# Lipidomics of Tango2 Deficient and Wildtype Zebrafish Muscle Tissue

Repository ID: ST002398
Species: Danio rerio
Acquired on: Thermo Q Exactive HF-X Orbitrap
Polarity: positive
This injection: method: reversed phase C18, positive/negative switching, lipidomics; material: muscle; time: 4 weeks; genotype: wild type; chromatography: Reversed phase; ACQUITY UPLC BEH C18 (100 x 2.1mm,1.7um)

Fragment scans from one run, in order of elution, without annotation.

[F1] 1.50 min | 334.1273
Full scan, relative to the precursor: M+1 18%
Ion m/z	int
294.1151	100
314.1213	76
334.1277	35
274.1094	4
216.8905	2
70.0658	2
295.1182	1

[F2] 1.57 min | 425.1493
Ion m/z	int
216.2497	100
216.2233	93
360.9410	27
347.0990	22
167.0717	19
122.0669	18

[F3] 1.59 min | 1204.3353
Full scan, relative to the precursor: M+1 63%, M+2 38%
Ion m/z	int
299.0626	100
239.0954	85
359.0293	71
355.0705	58
167.0559	58
225.0430	55
300.0631	33
149.0449	31
91.0581	30
221.0846	27
285.0094	26
356.0728	21
360.0319	21
361.0268	20
240.0963	19
301.0594	19
357.0666	17
429.0884	16

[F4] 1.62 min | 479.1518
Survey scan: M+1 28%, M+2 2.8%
Ion m/z	int
97.0113	100
479.1516	7
216.2585	1

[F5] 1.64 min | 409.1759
Ion m/z	int
409.1714	100
289.1044	1
317.2494	1
60.9181	1

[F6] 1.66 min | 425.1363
Ion m/z	int
384.7369	100
60.9220	98
123.1174	91
184.1325	56
73.9124	45

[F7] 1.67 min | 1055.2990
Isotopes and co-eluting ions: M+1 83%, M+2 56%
Ion m/z	int
299.0620	100
239.0951	82
355.0701	77
359.0289	57
167.0556	52
91.0580	48
73.0475	46
225.0432	46
285.0101	39
356.0711	36
300.0628	34
149.0450	28
360.0298	27
221.0848	24
240.0960	21
215.2204	20
344.9772	18
415.0363	16

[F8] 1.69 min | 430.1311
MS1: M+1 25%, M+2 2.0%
Ion m/z	int
97.0112	100
430.1315	6
215.9225	1

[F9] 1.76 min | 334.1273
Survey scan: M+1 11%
Ion m/z	int
294.1150	100
314.1212	75
334.1275	38
81.0706	5
95.0859	5
67.0550	4
93.0704	4
274.1084	3
121.1014	3
107.0860	3
109.1015	3
79.0548	2
119.0860	2
91.0545	2
69.0705	2
149.1325	2
135.1173	2
105.0706	2

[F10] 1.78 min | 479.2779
Ion m/z	int
97.0112	100
146.9818	4

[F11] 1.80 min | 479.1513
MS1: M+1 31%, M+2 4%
Ion m/z	int
97.0112	100
479.1508	7
146.9818	4

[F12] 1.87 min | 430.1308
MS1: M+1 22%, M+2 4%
Ion m/z	int
97.0112	100
430.1324	6

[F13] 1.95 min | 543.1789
Ion m/z	int
184.0736	100
185.0771	8
86.0971	8
125.0002	3
104.1075	3
60.0815	2

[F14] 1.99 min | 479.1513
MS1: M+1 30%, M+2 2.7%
Ion m/z	int
97.0112	100
479.1519	6
215.5099	3

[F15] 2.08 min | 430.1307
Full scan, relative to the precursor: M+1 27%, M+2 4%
Ion m/z	int
97.0112	100
430.1316	6

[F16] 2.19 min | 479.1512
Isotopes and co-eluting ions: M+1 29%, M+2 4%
Ion m/z	int
97.0112	100
479.1512	7
216.3488	2

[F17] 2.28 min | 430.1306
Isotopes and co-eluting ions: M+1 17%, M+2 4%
Ion m/z	int
97.0112	100
430.1318	6
215.8225	2

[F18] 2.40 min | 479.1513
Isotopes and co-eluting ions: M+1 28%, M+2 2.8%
Ion m/z	int
97.0112	100
479.1512	7
104.1074	4

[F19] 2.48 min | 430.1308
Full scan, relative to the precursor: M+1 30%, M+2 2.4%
Ion m/z	int
97.0112	100
430.1320	5
216.3276	2

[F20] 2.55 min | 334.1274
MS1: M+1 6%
Ion m/z	int
294.1152	100
314.1214	74
334.1277	35
95.0861	4
274.1088	4
81.0706	4
109.1016	4
252.2690	3
317.2940	3
123.1174	2
67.0551	2
135.1167	2
121.1018	2
83.0861	2
93.0705	2
91.0546	2
305.2926	1
107.0858	1

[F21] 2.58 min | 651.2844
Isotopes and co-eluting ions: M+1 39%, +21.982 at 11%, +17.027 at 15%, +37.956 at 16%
Ion m/z	int
633.2750	100
577.2114	83
595.2225	78
521.1500	67
389.0548	57
651.2801	54
57.0706	52
184.0736	35
445.1178	34
147.0806	26
539.1595	25
83.0497	24
239.0469	20
147.1172	19
525.1798	17
227.0476	16
203.1435	14
393.0876	13

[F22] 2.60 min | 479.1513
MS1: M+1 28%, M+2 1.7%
Ion m/z	int
97.0112	100
479.1518	7
337.2764	1

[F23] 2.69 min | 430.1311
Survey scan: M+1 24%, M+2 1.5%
Ion m/z	int
97.0112	100
430.1318	6
215.0972	4

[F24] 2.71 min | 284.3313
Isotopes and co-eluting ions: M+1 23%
Ion m/z	int
284.3312	100
60.0816	1

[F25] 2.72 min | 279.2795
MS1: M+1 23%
Ion m/z	int
279.2797	100
215.0602	2
219.0578	1
201.0471	1

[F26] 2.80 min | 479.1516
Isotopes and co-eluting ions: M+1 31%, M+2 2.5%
Ion m/z	int
97.0112	100
479.1520	7
215.2056	5

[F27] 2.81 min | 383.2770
Ion m/z	int
383.2776	100
343.1358	46
363.1419	22
309.2402	13
99.0633	5
344.1388	3
364.1457	2
81.0529	2
210.0906	2
81.0704	2
360.0297	1
327.0779	1
115.0869	1
109.1013	1
57.0706	1

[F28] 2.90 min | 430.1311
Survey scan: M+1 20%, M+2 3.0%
Ion m/z	int
97.0112	100
430.1317	5

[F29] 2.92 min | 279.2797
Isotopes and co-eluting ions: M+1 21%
Ion m/z	int
279.2797	100
201.0470	1
219.0569	1
95.0860	1
109.1016	1
81.0703	1

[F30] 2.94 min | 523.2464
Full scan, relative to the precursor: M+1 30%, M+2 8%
Ion m/z	int
523.2489	100
184.0733	6
185.0770	2
82.8670	2
147.1278	1
193.2026	1

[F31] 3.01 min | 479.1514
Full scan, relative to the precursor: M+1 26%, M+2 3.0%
Ion m/z	int
97.0112	100
479.1522	7
86.0971	5
163.0153	2
419.2562	1
125.0003	1

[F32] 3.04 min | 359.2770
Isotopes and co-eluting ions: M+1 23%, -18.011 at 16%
Ion m/z	int
359.2776	100
285.2411	7
99.0634	5
240.2326	5
81.0529	2
183.0807	1
63.0423	1
95.0857	1

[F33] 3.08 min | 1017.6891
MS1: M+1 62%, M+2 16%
Ion m/z	int
184.0736	100
496.3407	5
522.3557	4
86.0971	4
104.1076	3
125.0001	1
478.3307	1

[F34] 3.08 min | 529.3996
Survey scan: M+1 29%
Ion m/z	int
184.0736	100
86.0971	5
104.1077	2
125.0001	2
388.2947	1
340.2927	1
60.0814	1
470.2925	1

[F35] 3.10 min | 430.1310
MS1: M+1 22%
Ion m/z	int
97.0112	100
430.1315	7
215.1958	3

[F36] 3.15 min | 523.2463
Ion m/z	int
184.0737	100
185.0772	12
86.0971	6
523.2458	4
125.0001	2
104.1076	2
60.0814	1

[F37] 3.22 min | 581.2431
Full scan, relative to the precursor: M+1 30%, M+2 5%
Ion m/z	int
525.1811	100
581.2437	89
337.0241	77
393.0867	45
469.1183	36
57.0707	23
147.1171	18
239.0474	16
83.0498	14
184.0738	7
413.0556	5
295.1100	4
227.0475	3
141.0696	3
163.0150	3
91.0542	2
159.0804	2
189.1637	2

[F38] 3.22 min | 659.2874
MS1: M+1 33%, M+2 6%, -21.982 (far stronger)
Ion m/z	int
659.2884	100
391.1660	1
184.0737	1
104.1076	1
89.0602	1
60.9161	1
301.9857	1
393.0262	1
346.8965	1
471.1441	1
98.1100	1
242.9188	1

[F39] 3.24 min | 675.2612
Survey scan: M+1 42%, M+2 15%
Ion m/z	int
184.0735	100
675.2672	84
301.6854	30
60.9237	29
86.0970	13

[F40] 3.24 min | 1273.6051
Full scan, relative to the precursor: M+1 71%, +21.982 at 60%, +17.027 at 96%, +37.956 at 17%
Ion m/z	int
581.2438	100
525.1812	43
637.3066	38
393.0868	17
337.0241	16
469.1178	9
184.0736	4
147.1171	2
239.0463	2
104.1072	2
706.2972	2
295.1120	1
337.0682	1

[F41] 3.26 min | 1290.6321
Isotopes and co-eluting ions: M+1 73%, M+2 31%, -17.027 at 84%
Ion m/z	int
581.2440	100
637.3068	83
525.1812	29
393.0863	8
337.0250	6
469.1179	4
216.1912	3
216.1686	3
104.1069	1
525.0903	1
638.3075	1
239.0487	1
147.1157	1

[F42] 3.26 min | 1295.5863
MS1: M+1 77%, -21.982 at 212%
Ion m/z	int
659.2883	100

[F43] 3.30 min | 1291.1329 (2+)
Ion m/z	int
637.3069	100
581.2440	92
638.3104	24
525.1821	22
582.2477	16
393.0869	4
526.1844	3
337.0235	2
469.1192	2
582.1473	1
301.6319	1
703.5926	1
703.4650	1

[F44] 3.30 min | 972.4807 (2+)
Ion m/z	int
581.2438	100
637.3065	97
525.1815	25
638.3102	16
582.2458	12
393.0869	8
337.0257	5
216.8798	4
469.1154	3
526.1878	3
319.3001	1
216.8566	1

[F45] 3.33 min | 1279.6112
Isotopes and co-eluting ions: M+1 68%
Ion m/z	int
661.3254	100
643.3146	71
660.3245	3
1279.6169	3
642.3123	2
375.1910	2
662.3345	2
104.1072	1
684.3420	1
713.1245	1
299.0609	1

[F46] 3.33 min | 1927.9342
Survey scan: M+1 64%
Ion m/z	int
637.3063	100
581.2437	92
638.3099	38
582.2469	29
525.1812	27
393.0864	8
526.1845	7
337.0237	6
469.1171	3
216.4576	2
639.3165	2
583.2481	1

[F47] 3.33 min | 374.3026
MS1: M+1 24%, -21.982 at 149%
Ion m/z	int
374.3033	100
216.4479	3

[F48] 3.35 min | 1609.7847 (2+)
Ion m/z	int
637.3067	100
581.2440	67
638.3100	42
582.2473	23
525.1813	14
639.3141	6
526.1850	4
393.0866	4
583.2512	3
469.1186	2
337.0250	2

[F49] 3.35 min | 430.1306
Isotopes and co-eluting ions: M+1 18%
Ion m/z	int
97.0112	100
430.1313	6

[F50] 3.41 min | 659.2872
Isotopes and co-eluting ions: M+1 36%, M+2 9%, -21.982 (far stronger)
Ion m/z	int
659.2880	100
301.6815	1
391.1687	1
184.0726	1
192.1137	1

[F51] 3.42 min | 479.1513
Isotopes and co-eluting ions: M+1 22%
Ion m/z	int
97.0112	100
86.0971	12
479.1520	8
163.0157	4
419.2561	3
124.9999	2
181.0265	1
184.0741	1

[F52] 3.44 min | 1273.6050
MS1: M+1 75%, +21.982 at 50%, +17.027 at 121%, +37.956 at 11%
Ion m/z	int
581.2438	100
637.3063	42
525.1815	40
393.0872	16
337.0238	13
469.1200	8
239.0471	3
147.1172	2
525.0906	2
393.1430	1
301.6951	1

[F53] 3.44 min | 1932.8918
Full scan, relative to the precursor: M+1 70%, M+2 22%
Ion m/z	int
659.2881	100
660.2913	39

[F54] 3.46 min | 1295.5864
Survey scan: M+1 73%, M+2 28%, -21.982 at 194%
Ion m/z	int
659.2883	100
660.2944	2
215.3802	2
215.3595	2

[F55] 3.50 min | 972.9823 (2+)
Ion m/z	int
637.3066	100
581.2440	92
638.3098	30
525.1810	27
582.2473	24
393.0868	7
216.8790	5
337.0251	5
335.2776	5
526.1822	5
469.1191	4
639.3137	3
662.3286	2
583.2495	2
661.3240	2
644.3301	2
216.8539	2
336.2825	1

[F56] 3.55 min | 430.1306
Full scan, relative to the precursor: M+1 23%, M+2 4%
Ion m/z	int
97.0112	100
430.1314	6

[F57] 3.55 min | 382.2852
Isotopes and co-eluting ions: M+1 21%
Ion m/z	int
382.2855	100
343.1355	3
215.2177	3
363.1411	2
353.2589	1
359.0284	1
313.2275	1
294.3153	1

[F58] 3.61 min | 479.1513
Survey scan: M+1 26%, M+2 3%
Ion m/z	int
97.0112	100
479.1520	8

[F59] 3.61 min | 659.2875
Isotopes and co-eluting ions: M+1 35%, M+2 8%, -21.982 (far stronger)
Ion m/z	int
659.2879	100
184.0738	3
60.9215	1
391.1656	1
301.6837	1
60.9181	1
582.6909	1
527.3788	1
192.1019	1
186.0479	1

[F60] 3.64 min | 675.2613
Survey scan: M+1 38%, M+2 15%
Ion m/z	int
184.0737	100
675.2647	58
60.9223	35
86.0974	16
239.7696	16
397.0135	15

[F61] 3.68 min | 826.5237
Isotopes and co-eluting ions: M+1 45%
Ion m/z	int
184.0736	100
86.0971	6
125.0003	3
104.1078	2
60.0814	1

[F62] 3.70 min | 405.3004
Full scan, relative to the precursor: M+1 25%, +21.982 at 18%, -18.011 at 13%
Ion m/z	int
405.2991	100
313.2528	69
133.1015	17
81.0706	16
95.0861	16
121.1015	15
201.1639	15
159.1169	15
131.0859	14
135.1173	13
161.1328	13
187.1483	13
147.1170	13
175.1480	12
109.1015	12
145.1014	12
331.2629	12
173.1326	12

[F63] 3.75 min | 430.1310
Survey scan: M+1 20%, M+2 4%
Ion m/z	int
97.0112	100
430.1317	6

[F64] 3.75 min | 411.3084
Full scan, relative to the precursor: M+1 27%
Ion m/z	int
411.3081	100
337.2716	10
99.0633	5
81.0528	2

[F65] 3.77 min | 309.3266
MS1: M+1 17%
Ion m/z	int
309.3268	100
216.7537	1

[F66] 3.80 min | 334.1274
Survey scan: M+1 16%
Ion m/z	int
294.1152	100
314.1214	77
334.1278	38
274.1095	4
216.9011	2
95.0856	1

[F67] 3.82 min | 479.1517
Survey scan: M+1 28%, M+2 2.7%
Ion m/z	int
97.0112	100
479.1520	7
215.1429	3
215.1666	2

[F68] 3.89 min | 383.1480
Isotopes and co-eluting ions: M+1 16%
Ion m/z	int
383.1483	100
343.1357	30
363.1421	15
109.1015	1
210.0904	1
81.0704	1
360.0290	1
95.0860	1
67.0549	1
60.9210	1

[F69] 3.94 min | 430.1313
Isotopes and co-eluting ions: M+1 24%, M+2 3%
Ion m/z	int
97.0112	100
430.1318	6

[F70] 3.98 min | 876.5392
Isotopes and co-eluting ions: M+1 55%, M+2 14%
Ion m/z	int
184.0736	100
86.0970	7
125.0003	3
104.1074	1
876.5323	1

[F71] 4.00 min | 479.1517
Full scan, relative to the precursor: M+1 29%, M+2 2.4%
Ion m/z	int
97.0112	100
479.1513	8
215.5279	3
215.5036	1

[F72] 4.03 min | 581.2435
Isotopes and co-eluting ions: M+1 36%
Ion m/z	int
525.1813	100
581.2436	93
337.0242	81
393.0868	45
469.1185	35
57.0707	25
147.1171	19
239.0470	16
83.0499	14
413.0550	6
295.1098	4
141.0703	3
227.0472	3
163.0154	3
184.0738	2
189.1641	2
60.9227	2
175.0162	2

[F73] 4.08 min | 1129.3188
Ion m/z	int
299.0622	100
239.0953	100
359.0290	88
355.0703	78
167.0559	65
225.0434	60
91.0580	48
285.0102	42
360.0293	35
356.0720	35
149.0451	33
300.0627	31
221.0849	27
216.1604	23
240.0965	22
429.0903	21
344.9783	16
418.9960	15

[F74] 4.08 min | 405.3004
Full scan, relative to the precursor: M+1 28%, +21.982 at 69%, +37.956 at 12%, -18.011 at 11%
Ion m/z	int
405.2985	100
313.2529	94
295.2425	56
271.2423	48
95.0861	26
131.0858	23
109.1018	23
215.9776	22
331.2640	20
229.1952	19
81.0706	19
285.2572	17
133.1014	17
121.1013	15
159.1171	15
145.1012	15
215.1798	14
183.1170	14
